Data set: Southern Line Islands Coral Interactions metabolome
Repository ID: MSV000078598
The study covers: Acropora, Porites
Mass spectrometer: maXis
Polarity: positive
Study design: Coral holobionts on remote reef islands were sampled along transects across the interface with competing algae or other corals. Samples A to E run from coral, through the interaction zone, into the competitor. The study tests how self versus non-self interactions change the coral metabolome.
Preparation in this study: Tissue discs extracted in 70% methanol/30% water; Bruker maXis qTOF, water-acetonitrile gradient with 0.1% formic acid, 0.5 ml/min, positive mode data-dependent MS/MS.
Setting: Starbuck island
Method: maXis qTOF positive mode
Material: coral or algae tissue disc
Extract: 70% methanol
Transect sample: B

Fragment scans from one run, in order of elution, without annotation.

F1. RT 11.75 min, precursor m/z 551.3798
{"peaks": {"108.077": 50,"158.966": 77,"178.990": 52,"252.123": 51,"254.278": 76,"258.288": 49,"263.196": 53,"267.290": 50,"268.297": 52,"281.091": 59,"282.312": 67,"345.171": 54,"409.247": 51,"464.525": 63,"492.556": 60,"508.579": 55,"517.455": 52,"535.587": 55,"547.843": 54,"548.455": 51,"549.317": 55,"549.369": 100}}

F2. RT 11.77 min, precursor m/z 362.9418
{"peaks": {"90.977": 13,"123.038": 13,"125.108": 12,"133.976": 16,"136.078": 14,"158.964": 100,"164.080": 12,"169.051": 15,"205.041": 14,"223.169": 14,"226.950": 19,"233.086": 12,"254.248": 12,"260.102": 12,"271.160": 13,"317.242": 13,"345.196": 20,"346.226": 12,"360.842": 12,"361.152": 20,"361.229": 42,"361.270": 63}}

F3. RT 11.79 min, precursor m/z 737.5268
{"peaks": {"158.964": 77,"186.116": 26,"226.950": 100,"227.183": 23,"235.160": 33,"243.920": 24,"244.157": 23,"247.061": 23,"275.163": 25,"321.236": 23,"363.255": 27,"430.909": 42,"430.981": 25,"437.206": 25,"437.276": 24,"511.595": 23,"522.588": 75,"523.591": 33,"599.501": 23,"601.476": 23,"713.446": 27,"735.488": 42}}

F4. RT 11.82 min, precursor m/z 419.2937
{"peaks": {"123.040": 40,"189.885": 45,"192.097": 46,"215.030": 62,"226.959": 40,"235.093": 41,"239.056": 40,"254.100": 45,"275.154": 39,"293.139": 64,"309.159": 46,"313.183": 46,"313.208": 47,"321.215": 42,"345.249": 45,"359.262": 50,"363.176": 44,"389.100": 39,"399.244": 41,"417.186": 57,"417.253": 100,"417.365": 95}}

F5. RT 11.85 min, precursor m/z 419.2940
{"peaks": {"101.068": 36,"116.053": 31,"191.072": 26,"193.084": 50,"217.039": 32,"226.950": 28,"231.103": 28,"237.179": 28,"263.115": 28,"279.216": 29,"291.231": 39,"321.197": 28,"329.148": 31,"333.244": 31,"361.234": 66,"361.267": 30,"363.225": 39,"377.202": 28,"417.174": 32,"417.255": 100,"417.292": 92,"417.326": 56}}

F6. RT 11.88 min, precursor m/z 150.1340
{"peaks": {"105.061": 24,"107.069": 25,"116.048": 26,"118.064": 14,"120.078": 100,"121.120": 14,"132.079": 31,"133.071": 56,"134.095": 25,"135.103": 84,"136.101": 30,"137.101": 26}}

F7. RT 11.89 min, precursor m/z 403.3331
{"peaks": {"126.065": 48,"154.929": 35,"158.968": 38,"163.146": 35,"199.001": 37,"238.176": 44,"275.123": 40,"302.206": 38,"307.181": 39,"329.200": 35,"330.183": 35,"339.037": 35,"343.200": 36,"345.189": 52,"345.333": 45,"347.155": 36,"347.218": 43,"348.220": 35,"349.187": 35,"385.234": 39,"401.207": 42,"401.267": 100}}

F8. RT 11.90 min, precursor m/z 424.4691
{"peaks": {"117.088": 32,"123.043": 63,"123.092": 31,"123.115": 30,"158.151": 28,"162.843": 32,"172.167": 100,"182.202": 36,"203.096": 37,"244.991": 34,"277.134": 27,"287.092": 30,"293.140": 29,"301.131": 32,"311.139": 27,"319.138": 35,"344.206": 27,"355.137": 30,"359.214": 43,"381.201": 31,"409.206": 37,"422.421": 31}}

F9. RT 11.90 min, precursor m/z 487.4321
{"peaks": {"123.126": 47,"147.004": 48,"151.037": 45,"164.078": 51,"185.151": 51,"203.096": 43,"205.118": 43,"218.125": 54,"226.958": 86,"259.139": 43,"285.062": 44,"293.176": 44,"321.238": 46,"329.173": 49,"335.109": 46,"363.292": 45,"377.194": 46,"429.243": 53,"485.282": 69,"485.312": 66,"485.345": 65,"485.391": 100}}

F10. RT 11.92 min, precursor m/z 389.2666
{"peaks": {"128.104": 57,"149.023": 60,"163.115": 65,"179.147": 81,"183.872": 69,"184.977": 57,"206.091": 66,"233.146": 91,"247.126": 72,"251.122": 76,"253.137": 71,"271.140": 69,"277.137": 57,"283.157": 60,"299.181": 97,"301.182": 60,"321.196": 66,"329.143": 68,"330.191": 59,"333.210": 71,"352.083": 69,"387.215": 100}}

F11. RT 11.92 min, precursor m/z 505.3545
{"peaks": {"158.958": 24,"165.089": 27,"231.104": 31,"251.124": 29,"264.227": 26,"289.255": 25,"291.234": 27,"292.226": 26,"293.137": 27,"309.106": 25,"345.196": 26,"347.274": 24,"358.294": 24,"375.209": 25,"401.240": 30,"419.273": 31,"437.222": 25,"460.787": 25,"486.399": 26,"503.235": 25,"503.320": 100,"503.365": 83}}

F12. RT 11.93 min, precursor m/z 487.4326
{"peaks": {"123.042": 67,"153.049": 61,"159.109": 62,"246.092": 70,"247.774": 63,"265.133": 63,"305.244": 63,"317.134": 63,"320.188": 65,"373.230": 95,"387.256": 82,"389.237": 61,"401.301": 99,"403.313": 68,"403.357": 62,"417.364": 87,"427.303": 71,"441.197": 76,"466.470": 66,"471.314": 62,"471.346": 76,"485.382": 100}}

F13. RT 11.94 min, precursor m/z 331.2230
{"peaks": {"103.956": 77,"123.084": 74,"134.034": 56,"151.861": 67,"165.039": 54,"175.114": 53,"191.061": 65,"201.102": 61,"205.039": 67,"240.273": 58,"252.754": 51,"262.116": 84,"273.138": 39,"275.118": 44,"299.188": 49,"302.176": 21,"315.209": 100,"316.259": 82,"329.007": 84,"329.195": 63}}

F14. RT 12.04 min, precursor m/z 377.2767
{"peaks": {"97.063": 56,"111.041": 48,"116.057": 41,"155.102": 45,"189.085": 43,"193.071": 48,"197.041": 39,"205.127": 48,"215.000": 54,"227.146": 55,"229.107": 44,"238.256": 40,"261.133": 41,"279.149": 43,"289.262": 42,"304.160": 41,"318.172": 72,"319.149": 53,"321.125": 45,"334.407": 46,"375.201": 44,"375.239": 100}}

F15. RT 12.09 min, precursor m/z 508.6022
{"peaks": {"155.078": 18,"254.282": 51,"256.303": 23,"268.292": 22,"321.205": 17,"345.183": 16,"393.183": 16,"406.937": 15,"447.335": 19,"459.261": 20,"464.520": 100,"465.519": 25,"466.549": 18,"481.673": 15,"489.286": 20,"492.510": 33,"492.542": 20,"504.987": 15,"505.335": 39,"505.815": 17,"506.270": 20,"506.335": 36}}

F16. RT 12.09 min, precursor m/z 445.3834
{"peaks": {"95.087": 50,"123.045": 47,"133.097": 49,"158.965": 76,"175.035": 67,"188.987": 53,"221.102": 56,"259.039": 56,"259.121": 47,"275.157": 51,"292.130": 50,"293.189": 47,"308.167": 58,"309.170": 48,"311.143": 50,"335.180": 71,"359.254": 47,"378.317": 51,"397.227": 50,"443.312": 59,"443.326": 68,"443.339": 100}}

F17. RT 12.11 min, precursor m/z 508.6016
{"peaks": {"113.060": 18,"121.099": 18,"125.095": 17,"160.806": 16,"165.088": 18,"193.087": 17,"240.265": 26,"254.285": 58,"258.277": 19,"286.306": 27,"291.164": 16,"298.173": 18,"304.162": 18,"317.202": 17,"319.158": 18,"349.185": 17,"432.348": 18,"464.516": 100,"465.523": 31,"471.412": 17,"505.338": 45,"506.334": 62}}

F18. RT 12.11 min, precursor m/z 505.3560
{"peaks": {"164.931": 25,"179.066": 24,"240.264": 26,"249.122": 26,"249.147": 27,"251.177": 25,"267.161": 24,"268.298": 35,"296.927": 25,"309.167": 27,"371.171": 28,"373.314": 25,"403.310": 35,"441.267": 26,"445.360": 35,"447.379": 25,"448.209": 25,"502.812": 26,"503.288": 65,"503.331": 57,"503.366": 70,"503.410": 100}}

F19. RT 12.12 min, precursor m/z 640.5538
{"peaks": {"119.094": 15,"123.040": 14,"133.093": 18,"175.918": 15,"203.075": 17,"217.105": 14,"224.976": 14,"226.954": 33,"228.953": 14,"305.180": 14,"315.163": 15,"319.197": 17,"345.202": 27,"363.290": 14,"385.270": 100,"386.282": 31,"491.222": 14,"529.127": 14,"573.434": 14,"606.900": 17,"637.418": 17,"638.375": 14}}

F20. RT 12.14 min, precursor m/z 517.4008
{"peaks": {"109.102": 34,"111.115": 33,"193.077": 37,"226.952": 37,"258.283": 36,"261.137": 32,"270.312": 42,"275.200": 31,"319.225": 32,"331.278": 33,"443.337": 30,"447.294": 37,"457.288": 32,"457.354": 32,"483.304": 33,"505.738": 34,"514.277": 33,"514.464": 35,"515.300": 46,"515.370": 96,"515.401": 100,"515.444": 66}}

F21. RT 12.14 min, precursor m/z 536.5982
{"peaks": {"167.144": 51,"226.951": 100,"235.081": 52,"243.132": 56,"253.155": 54,"256.275": 62,"282.324": 82,"284.297": 85,"296.292": 52,"311.158": 52,"319.196": 58,"418.391": 54,"424.442": 69,"425.451": 52,"447.297": 54,"495.260": 66,"533.343": 79,"533.389": 54,"533.457": 72,"534.331": 63,"534.361": 79,"534.571": 84}}

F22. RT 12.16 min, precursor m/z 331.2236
{"peaks": {"123.079": 63,"123.119": 86,"124.090": 90,"124.106": 55,"131.040": 65,"137.138": 43,"151.108": 96,"176.112": 57,"177.059": 69,"191.063": 69,"195.059": 84,"207.066": 55,"210.128": 61,"212.106": 82,"231.130": 47,"237.123": 69,"245.159": 100,"274.170": 59,"275.120": 76,"275.153": 80,"329.139": 51,"329.191": 98}}

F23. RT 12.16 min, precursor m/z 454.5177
{"peaks": {"109.101": 39,"141.092": 34,"151.147": 34,"163.070": 34,"179.104": 47,"198.221": 69,"205.032": 40,"227.945": 35,"230.246": 61,"254.284": 78,"258.278": 34,"263.192": 34,"275.080": 36,"324.357": 37,"335.185": 38,"335.222": 46,"348.722": 44,"352.250": 34,"387.255": 42,"451.267": 39,"452.249": 100,"452.479": 74}}

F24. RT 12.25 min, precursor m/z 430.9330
{"peaks": {"148.987": 19,"151.034": 15,"158.963": 100,"185.110": 17,"205.078": 15,"222.085": 14,"226.952": 31,"232.136": 15,"233.113": 16,"245.131": 14,"248.175": 15,"249.152": 15,"261.873": 18,"278.185": 15,"289.214": 18,"355.257": 15,"371.192": 16,"375.324": 15,"376.224": 18,"401.293": 16,"429.272": 31,"429.308": 38}}

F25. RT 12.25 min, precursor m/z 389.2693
{"peaks": {"123.101": 84,"178.984": 68,"188.986": 92,"189.085": 68,"193.082": 95,"259.983": 65,"260.972": 68,"271.146": 79,"275.143": 73,"301.183": 90,"303.237": 67,"304.174": 71,"307.205": 73,"309.211": 81,"315.154": 70,"329.244": 68,"331.147": 76,"331.211": 70,"341.207": 83,"342.753": 70,"386.720": 70,"387.250": 100}}

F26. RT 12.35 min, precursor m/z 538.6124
{"peaks": {"135.115": 39,"146.997": 41,"167.139": 38,"254.285": 57,"261.182": 40,"268.299": 54,"275.154": 40,"282.314": 92,"284.291": 100,"286.307": 43,"289.903": 45,"295.147": 39,"308.222": 41,"367.202": 38,"425.328": 40,"437.269": 41,"461.045": 51,"473.448": 40,"497.438": 39,"499.360": 40,"535.339": 53,"536.513": 42}}

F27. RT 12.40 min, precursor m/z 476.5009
{"peaks": {"122.103": 58,"133.083": 55,"138.096": 61,"155.085": 54,"165.101": 63,"181.081": 56,"207.092": 62,"231.090": 51,"233.195": 56,"265.097": 53,"307.217": 86,"351.310": 57,"366.913": 58,"387.317": 97,"409.226": 49,"417.290": 51,"419.354": 49,"430.332": 78,"459.310": 53,"473.319": 81,"473.395": 100,"474.400": 64}}

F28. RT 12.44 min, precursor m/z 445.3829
{"peaks": {"90.979": 43,"110.029": 38,"112.004": 36,"174.935": 36,"175.024": 41,"180.114": 44,"183.067": 36,"235.123": 39,"261.147": 44,"303.184": 36,"331.180": 37,"361.305": 39,"363.734": 36,"373.236": 43,"387.207": 39,"399.247": 47,"399.296": 36,"429.306": 60,"442.404": 56,"443.316": 91,"443.341": 100,"443.413": 53}}

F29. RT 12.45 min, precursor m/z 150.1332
{"peaks": {"47.973": 5,"87.892": 22,"105.045": 38,"106.067": 74,"118.054": 71,"119.059": 45,"120.080": 46,"121.080": 37,"133.078": 100,"133.962": 25,"134.077": 40,"134.098": 59,"135.102": 34,"136.104": 66}}

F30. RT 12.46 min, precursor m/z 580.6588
{"peaks": {"123.120": 25,"148.124": 25,"175.039": 30,"175.934": 25,"226.953": 27,"242.918": 58,"242.980": 25,"243.953": 29,"254.283": 77,"264.985": 31,"282.316": 100,"285.297": 25,"296.331": 28,"331.169": 26,"376.257": 25,"437.303": 26,"465.286": 29,"492.552": 73,"493.577": 40,"515.467": 25,"577.383": 48,"578.592": 36}}
